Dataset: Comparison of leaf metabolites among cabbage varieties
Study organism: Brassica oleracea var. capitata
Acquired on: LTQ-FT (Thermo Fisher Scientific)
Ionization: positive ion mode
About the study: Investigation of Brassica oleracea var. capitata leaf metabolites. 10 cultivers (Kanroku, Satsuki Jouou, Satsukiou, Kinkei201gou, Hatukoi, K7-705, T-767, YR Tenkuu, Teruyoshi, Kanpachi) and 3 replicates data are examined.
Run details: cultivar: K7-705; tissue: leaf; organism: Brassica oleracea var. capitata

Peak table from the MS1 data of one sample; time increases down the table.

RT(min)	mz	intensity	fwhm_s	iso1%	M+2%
3.80	811.402	2.7e4	11	-	-
3.80	380.032	1.7e4	14	-	-
3.80	810.455	1.5e4	16	77	-
3.80	819.418	1.5e4	11	-	-
3.80	1362.266	1.4e4	43	-	-
3.80	307.989	8.9e3	22	-	-
3.80	811.902	8.7e3	20	-	-
3.80	309.986	7.2e3	14	-	-
3.80	570.827	6.7e3	20	-	-
3.87	310.003	2.7e4	11	-	-
3.96	818.397	9.1e3	14	71	-
3.96	1495.743	7.7e3	11	-	-
3.96	609.230	7.6e3	25	-	-
3.98	267.951	4.0e4	19	-	-
3.98	235.176	2.6e4	9	-	-
3.98	540.612	1.6e4	11	52	-
3.98	811.901	1.4e4	13	-	-
3.98	269.948	1.2e4	27	-	-
3.98	821.909	1.2e4	20	-	-
3.98	811.878	9.3e3	9	-	-
3.98	313.992	7.1e3	30	-	-
3.98	611.300	6.0e3	9	-	-
4.20	311.001	3.9e4	27	-	-
4.20	307.989	7.6e3	10	-	-
4.20	269.948	7.1e3	18	-	-
4.23	309.005	1.8e4	11	-	-
4.27	265.954	1.5e4	27	-	-
4.39	1123.721	1.6e4	15	-	-
4.42	376.038	4.4e4	18	-	-
4.50	311.995	4.1e4	10	-	-
4.59	309.004	2.5e4	17	-	-
4.59	267.951	1.7e4	19	-	-
4.84	1101.613	6.2e3	15	-	-
4.87	609.268	3.1e4	21	-	-
4.97	309.004	3.4e4	20	-	-
4.97	380.032	1.4e4	26	18	-
5.11	540.612	1.2e4	24	88	-
5.11	810.340	1.1e4	22	80	-
5.11	818.897	7.1e3	9	-	-
5.11	307.989	6.1e3	26	-	-
